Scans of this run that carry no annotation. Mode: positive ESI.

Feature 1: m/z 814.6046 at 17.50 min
629.529 12
755.456 13
756.527 100

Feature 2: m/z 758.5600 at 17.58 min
184.073 100
185.077 24
186.078 9
758.567 4

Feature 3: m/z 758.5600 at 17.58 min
184.029 100
185.009 26
186.025 9

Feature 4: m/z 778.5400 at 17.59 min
146.982 57
573.487 32
595.470 100
719.462 49
778.535 25

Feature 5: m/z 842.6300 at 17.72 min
146.982 18
184.073 100
282.036 8
359.890 5
487.145 6
495.733 6
502.328 28
503.332 6
599.503 22
600.294 11
621.482 31
631.676 5
645.880 6
820.520 15

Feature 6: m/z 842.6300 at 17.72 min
184.158 8
771.409 7
783.602 13
784.591 73
804.584 100
805.624 37

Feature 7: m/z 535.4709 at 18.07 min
121.083 9
123.087 8
135.118 14
137.112 5
149.066 6
151.175 5
153.169 3
191.124 15
209.159 57
235.225 6
253.210 38
265.227 10
461.458 9
535.468 100

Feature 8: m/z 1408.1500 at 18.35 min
703.618 96
704.612 100
705.595 22
717.572 4
886.712 57
887.691 84
888.665 23

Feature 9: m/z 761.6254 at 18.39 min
184.085 100
283.125 7
520.586 20
571.418 7
609.179 12
620.446 15
622.437 12
634.176 16
686.323 10
703.665 22
719.676 8
726.646 7
742.929 25
743.543 77

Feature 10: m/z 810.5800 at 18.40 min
125.000 4
184.073 100
185.077 31
186.078 22

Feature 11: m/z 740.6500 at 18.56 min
184.037 100
185.032 29
186.007 10
710.849 4
722.699 14

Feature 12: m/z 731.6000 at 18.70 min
184.015 100
185.041 25
186.063 14
682.273 12
713.602 15

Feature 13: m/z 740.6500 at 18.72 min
184.036 100
185.014 21
186.040 7
599.527 11
722.750 14

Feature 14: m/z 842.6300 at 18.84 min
783.642 13
784.598 100
804.524 10
805.625 5

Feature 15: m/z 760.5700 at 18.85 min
184.049 100
185.038 27
186.022 11

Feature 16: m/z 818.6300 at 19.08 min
184.007 13
759.724 17
760.649 100
780.457 6

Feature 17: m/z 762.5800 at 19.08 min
184.073 100
185.077 45
186.078 48
187.081 10

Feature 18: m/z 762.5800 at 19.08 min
184.067 100
185.072 53
186.053 55
187.081 12

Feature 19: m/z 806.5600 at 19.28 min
146.982 52
184.073 13
601.519 28
623.501 100
747.494 57
806.568 35

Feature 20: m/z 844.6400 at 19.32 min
184.185 6
784.500 6
785.605 35
786.727 100
806.520 25
807.523 10

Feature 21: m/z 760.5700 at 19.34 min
184.012 100
185.004 29
186.006 10

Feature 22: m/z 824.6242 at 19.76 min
184.106 7
544.350 53
570.447 13
764.612 5
765.573 24
766.597 100
792.647 30

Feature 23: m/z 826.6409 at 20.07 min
184.218 8
462.368 4
464.301 4
495.297 6
559.748 4
643.790 6
749.701 4
764.861 6
766.518 15
767.528 16
768.634 100
808.579 9

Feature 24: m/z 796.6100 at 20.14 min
184.081 100
185.062 16
736.548 16
737.545 4

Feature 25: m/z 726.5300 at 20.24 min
361.245 19
362.256 32
363.289 16
364.250 83
365.226 100
366.221 44
707.521 12
708.522 26

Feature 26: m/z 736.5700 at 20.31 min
184.073 100
185.077 25
186.078 10

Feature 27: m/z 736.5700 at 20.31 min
184.057 100
185.047 27
186.057 10

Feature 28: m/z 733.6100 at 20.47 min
184.073 100
185.077 26
186.078 11

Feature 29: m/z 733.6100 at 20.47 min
184.049 100
185.036 35
186.042 10
715.632 14

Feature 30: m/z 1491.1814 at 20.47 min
731.609 49
760.571 72
774.607 8
943.671 100

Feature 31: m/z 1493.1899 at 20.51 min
731.602 36
732.599 49
733.658 26
746.581 4
760.536 43
761.565 74
762.635 43
774.557 5
775.704 9
776.640 7
943.586 45
944.656 100
945.639 74

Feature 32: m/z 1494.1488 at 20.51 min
734.596 99
735.644 68
748.650 16
749.711 14
760.634 85
761.651 100
762.635 8
774.667 11
775.678 14
943.864 7
944.753 11
945.756 8
946.852 10
1436.183 7

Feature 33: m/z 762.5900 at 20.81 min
184.055 100
185.044 29
186.131 9
378.270 11
385.320 5

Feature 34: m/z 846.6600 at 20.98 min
184.090 37
787.756 24
788.704 100
808.663 18
809.724 9

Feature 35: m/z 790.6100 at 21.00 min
184.073 100
185.077 41
186.078 43
187.081 8

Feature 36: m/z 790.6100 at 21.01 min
184.026 100
185.005 47
186.043 42
187.035 7

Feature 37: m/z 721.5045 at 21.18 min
184.135 100
185.223 15
277.331 8
281.333 11
282.340 6
482.554 8
576.058 8
578.648 6
580.806 10
596.650 13
597.696 22
661.390 7
663.529 18
703.385 12

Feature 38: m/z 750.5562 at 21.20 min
146.982 11
184.073 61
185.077 11
495.266 57
551.328 100
607.391 71
626.518 5
663.454 18

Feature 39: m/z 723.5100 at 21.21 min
184.087 8
598.539 9
599.545 39
608.461 4
625.647 9
663.504 66
664.477 100

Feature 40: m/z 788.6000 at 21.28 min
184.056 100
185.064 19
186.037 5

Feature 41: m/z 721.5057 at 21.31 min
184.073 100
185.077 27
186.078 20

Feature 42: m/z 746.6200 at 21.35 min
184.067 85
185.047 13
603.582 9
604.599 14
605.559 100
728.628 10

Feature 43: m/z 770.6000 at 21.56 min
184.065 100
504.381 8
629.608 6
709.609 7
710.595 83
711.579 33

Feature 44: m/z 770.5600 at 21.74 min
184.041 16
364.255 4
629.562 100
710.547 22
711.516 7

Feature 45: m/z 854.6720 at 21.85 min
520.364 11
587.571 4
671.654 7
753.570 6
769.558 11
772.631 8
778.463 5
794.541 20
795.605 28
796.631 100
822.586 6
836.647 9
837.596 6

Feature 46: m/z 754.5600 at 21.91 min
361.217 16
362.220 27
363.222 16
392.258 69
393.245 100
394.229 55
735.541 4
736.524 29

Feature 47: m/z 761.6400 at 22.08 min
184.006 100
185.009 27
185.983 10
743.655 20

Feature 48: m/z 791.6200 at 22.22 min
184.073 100
185.077 31
186.078 19

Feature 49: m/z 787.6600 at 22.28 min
184.041 100
185.033 19
186.086 5
769.660 13

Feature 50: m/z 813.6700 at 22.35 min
184.087 100
185.075 22
186.121 6
794.799 6
795.718 19

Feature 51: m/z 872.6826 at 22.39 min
184.018 7
689.732 7
790.529 13
812.448 8
813.542 43
814.608 100
833.481 7
834.495 5
842.005 12
842.795 23
855.661 5

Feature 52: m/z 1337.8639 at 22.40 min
630.405 34
689.635 18
792.638 12
851.744 12
954.759 31
971.689 15
972.624 22
1116.939 100
1135.026 47
1154.884 13
1157.738 17
1176.138 29
1277.791 11
1319.970 99

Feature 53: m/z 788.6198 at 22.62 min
184.059 100
185.019 12
664.647 14
665.655 14
745.531 7
746.578 8

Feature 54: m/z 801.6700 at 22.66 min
184.058 100
185.042 21
186.075 5
782.715 13
783.734 11

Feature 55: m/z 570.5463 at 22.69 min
121.036 6
123.081 5
135.064 9
137.151 5
149.120 6
151.141 4
207.158 5
225.153 50
254.259 20
271.235 7
272.255 100
299.209 47
328.292 20
496.497 8

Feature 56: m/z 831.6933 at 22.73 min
184.083 100
446.459 5
447.389 5
772.719 4
813.743 32

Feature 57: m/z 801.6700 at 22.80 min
184.087 100
185.102 24
186.129 8
759.587 11
782.803 5
783.747 19

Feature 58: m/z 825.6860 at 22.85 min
184.082 100
185.042 15
685.638 12
703.635 6
766.623 6
767.626 16
783.594 67
808.777 23

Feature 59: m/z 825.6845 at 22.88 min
184.056 100
766.620 19
807.681 19

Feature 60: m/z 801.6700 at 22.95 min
184.004 100
185.001 22
185.996 5
782.664 6
783.663 14

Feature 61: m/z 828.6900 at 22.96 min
183.983 10
666.612 100
785.502 10

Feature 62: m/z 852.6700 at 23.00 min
184.024 100
185.004 22
186.014 6
792.629 17
793.593 40

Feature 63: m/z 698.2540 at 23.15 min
147.066 9
149.045 51
167.055 8
207.032 13
209.012 4
221.084 100
225.043 70
239.095 38
281.051 35
295.103 33
299.062 35
355.070 9
369.122 14

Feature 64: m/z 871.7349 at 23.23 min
268.110 96
269.180 29
450.368 6
503.284 9
688.625 49
689.633 52
787.551 75
800.713 10
812.565 53
813.607 100
837.704 10
838.330 8
852.661 23
854.060 7

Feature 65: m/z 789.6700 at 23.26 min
184.085 100
185.054 18
770.706 13
771.702 10

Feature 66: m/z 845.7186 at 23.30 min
104.107 19
184.073 100
185.077 10
268.131 17
269.134 6

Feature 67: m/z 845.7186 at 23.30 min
184.056 75
185.044 13
268.157 81
269.173 29
461.476 14
521.680 14
530.971 15
630.641 17
761.555 54
806.857 14
816.305 21
827.727 72
836.418 100
837.297 34

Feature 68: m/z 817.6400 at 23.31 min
184.065 100
185.148 22
186.084 13
799.796 11

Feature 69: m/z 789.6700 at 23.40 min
184.069 100
185.064 20
186.074 7
770.678 4
771.730 16

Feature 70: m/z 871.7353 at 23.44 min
104.107 16
124.999 4
184.073 100
185.078 16
186.077 8
268.130 15
533.320 4
688.627 11

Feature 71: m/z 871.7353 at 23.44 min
184.140 17
186.125 8
268.187 40
688.749 50
701.401 7
786.788 8
787.719 59
795.910 19
811.892 30
812.692 100
813.723 64
836.388 9
853.946 10
854.867 11

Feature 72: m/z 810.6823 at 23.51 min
146.982 16
184.073 75
264.269 7
626.584 49
627.588 100
750.577 21
751.581 46

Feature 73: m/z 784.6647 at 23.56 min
184.073 100
264.269 26
363.290 15
364.293 21
365.296 14
421.329 4

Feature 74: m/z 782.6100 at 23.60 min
184.073 21
363.289 100
391.321 7
420.324 19

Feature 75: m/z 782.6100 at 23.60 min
363.278 25
392.275 6
420.305 100
723.521 6
764.621 11

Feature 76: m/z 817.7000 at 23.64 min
184.088 100
185.094 27
186.092 10
774.664 5
799.855 16

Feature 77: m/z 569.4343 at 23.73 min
165.040 9
255.195 16
285.083 6
361.330 5
377.316 8
379.226 12
388.237 11
389.190 6
393.317 6
477.438 6
527.380 6
537.514 13
551.380 100
552.393 14

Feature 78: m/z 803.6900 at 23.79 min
184.061 100
185.028 23
186.068 6
784.763 9
785.741 18

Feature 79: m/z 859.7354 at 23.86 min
124.999 5
184.073 100
385.274 14
386.277 12
475.375 5

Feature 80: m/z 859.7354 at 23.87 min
184.027 20
385.212 27
386.290 16
474.350 100
475.390 90
521.515 4
799.589 8
800.669 14
801.771 7
829.609 25
841.682 51
842.738 4

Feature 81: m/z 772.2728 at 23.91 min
147.066 9
149.045 51
167.056 9
184.073 10
207.032 13
209.011 4
221.084 100
225.043 69
239.095 39
281.051 36
295.103 22
299.061 33
355.070 10
369.122 8

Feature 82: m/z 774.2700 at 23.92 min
149.045 63
184.073 93
221.084 100
222.085 25
223.081 30
225.043 68
226.043 17
227.039 17
239.095 38
281.051 27
283.048 14
295.103 19
299.061 28
301.059 14

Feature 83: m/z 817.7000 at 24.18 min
184.005 100
184.993 27
185.994 11
671.550 26
693.591 54
799.746 29

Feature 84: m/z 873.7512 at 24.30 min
184.037 22
268.126 53
269.172 23
534.447 8
595.280 8
635.491 11
690.223 11
789.714 39
802.762 9
814.771 68
815.722 100
843.984 10
855.793 47
856.952 8

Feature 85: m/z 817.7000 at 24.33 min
184.022 100
185.025 29
186.109 10
799.725 27

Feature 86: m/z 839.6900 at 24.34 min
146.982 14
654.617 10
655.619 42
656.623 100
779.611 13
780.615 51
839.691 4

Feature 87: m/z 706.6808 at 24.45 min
337.271 7
338.320 6
453.394 5
579.410 17
580.536 59
581.527 8
621.619 5
630.762 71
646.737 8
648.728 100
688.813 13
689.852 10

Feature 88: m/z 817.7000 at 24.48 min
184.029 100
185.014 31
186.093 11
799.765 27

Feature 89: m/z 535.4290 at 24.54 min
177.157 37
203.222 22
319.247 22
333.245 43
345.243 50
359.257 69
385.365 32
397.287 59
399.295 67
411.353 86
413.320 37
439.324 38
443.384 100
479.353 39

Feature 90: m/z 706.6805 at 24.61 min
336.367 8
337.354 18
436.476 6
454.286 9
579.445 48
580.416 100
581.398 21
587.545 5
630.646 60
646.722 9
648.617 84
687.763 8
688.825 36
689.513 16

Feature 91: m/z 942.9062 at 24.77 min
210.185 100
227.212 54
530.493 15
547.520 12

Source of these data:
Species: Homo sapiens
Mass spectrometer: LTQ Velos ETD
Material: blood plasma
Clinical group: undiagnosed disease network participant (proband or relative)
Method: LC-MS/MS lipidomics positive mode
Data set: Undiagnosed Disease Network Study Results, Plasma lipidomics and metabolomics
